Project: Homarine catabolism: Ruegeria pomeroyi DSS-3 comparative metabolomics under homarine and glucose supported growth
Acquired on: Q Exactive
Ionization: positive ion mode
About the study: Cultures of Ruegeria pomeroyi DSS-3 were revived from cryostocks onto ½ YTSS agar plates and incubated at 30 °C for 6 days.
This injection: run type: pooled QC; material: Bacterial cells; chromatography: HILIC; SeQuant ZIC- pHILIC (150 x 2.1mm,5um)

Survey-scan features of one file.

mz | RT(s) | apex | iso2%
112.087 | 111 | 3.5e5 | -
97.077 | 111 | 2.8e5 | -
140.082 | 111 | 2.1e5 | -
110.072 | 111 | 2.1e5 | -
344.228 | 111 | 1.7e5 | -
122.071 | 111 | 1.6e5 | -
300.202 | 116 | 1.5e5 | -
123.100 | 120 | 2.5e5 | -
239.149 | 121 | 1.4e5 | -
272.186 | 124 | 2.1e5 | -
195.123 | 128 | 5.1e6 | 1
114.092 | 128 | 2.3e6 | -
212.149 | 128 | 9.6e5 | -
102.092 | 128 | 4.3e5 | -
133.086 | 128 | 1.4e5 | -
118.065 | 129 | 3.3e5 | -
135.097 | 130 | 1.7e5 | -
138.091 | 130 | 1.5e5 | -
239.139 | 131 | 7.4e5 | -
110.060 | 132 | 1.4e5 | -
213.073 | 133 | 2.6e5 | -
135.097 | 133 | 2.1e5 | -
202.180 | 134 | 2.7e6 | -
284.170 | 134 | 1.0e6 | -
151.096 | 134 | 9.5e5 | -
168.123 | 134 | 5.3e5 | 28
267.144 | 134 | 4.8e5 | -
249.133 | 134 | 1.8e5 | -
314.185 | 134 | 1.6e5 | -
132.102 | 134 | 1.4e5 | -
100.076 | 135 | 3.4e5 | -
86.061 | 137 | 2.3e5 | -
118.065 | 138 | 3.3e5 | -
141.113 | 139 | 2.0e5 | -
62.061 | 139 | 1.7e5 | -
200.237 | 153 | 5.2e5 | -
124.039 | 153 | 1.7e5 | -
118.065 | 156 | 3.7e5 | -
123.055 | 166 | 1.9e5 | -
73.077 | 169 | 2.8e5 | -
101.071 | 169 | 2.7e5 | -
112.087 | 169 | 2.3e5 | -
98.072 | 183 | 2.3e6 | -
73.077 | 183 | 2.0e6 | -
101.071 | 183 | 1.3e6 | -
112.087 | 183 | 9.7e5 | -
97.076 | 183 | 6.2e5 | -
140.082 | 183 | 4.5e5 | -
110.072 | 183 | 3.5e5 | -
85.077 | 183 | 3.2e5 | -
124.087 | 183 | 3.1e5 | -
117.066 | 183 | 2.8e5 | -
102.067 | 183 | 2.8e5 | -
103.087 | 183 | 2.5e5 | -
87.092 | 183 | 2.5e5 | -
89.071 | 183 | 2.5e5 | -
151.097 | 183 | 2.5e5 | -
122.071 | 183 | 2.4e5 | -
154.097 | 183 | 2.1e5 | -
126.066 | 183 | 2.1e5 | -
125.082 | 183 | 2.0e5 | -
145.097 | 183 | 2.0e5 | -
87.056 | 183 | 1.9e5 | -
115.087 | 183 | 1.8e5 | -
139.098 | 183 | 1.8e5 | -
114.066 | 183 | 1.7e5 | -
170.092 | 183 | 1.7e5 | -
128.082 | 183 | 1.7e5 | -
136.087 | 183 | 1.6e5 | -
75.056 | 183 | 1.6e5 | -
113.071 | 183 | 1.6e5 | -
84.056 | 183 | 1.5e5 | -
116.082 | 183 | 1.5e5 | -
167.093 | 183 | 1.5e5 | -
156.077 | 183 | 1.4e5 | -
169.108 | 183 | 1.4e5 | -
81.045 | 183 | 1.3e5 | -
98.072 | 187 | 1.3e6 | -
112.087 | 187 | 5.2e5 | -
101.071 | 187 | 5.0e5 | -
110.072 | 187 | 4.6e5 | -
140.082 | 187 | 4.4e5 | -
122.071 | 187 | 4.3e5 | -
73.077 | 187 | 3.9e5 | -
137.082 | 187 | 3.7e5 | -
97.076 | 187 | 3.6e5 | -
124.087 | 187 | 2.8e5 | -
136.087 | 187 | 2.6e5 | -
151.097 | 187 | 2.3e5 | -
60.065 | 187 | 2.3e5 | -
149.082 | 187 | 2.0e5 | -
125.082 | 187 | 1.9e5 | -
117.066 | 187 | 1.9e5 | -
85.077 | 187 | 1.8e5 | -
126.066 | 187 | 1.8e5 | -
154.098 | 187 | 1.8e5 | -
84.056 | 187 | 1.7e5 | -
113.071 | 187 | 1.5e5 | -
167.093 | 187 | 1.3e5 | -
152.082 | 187 | 1.3e5 | -
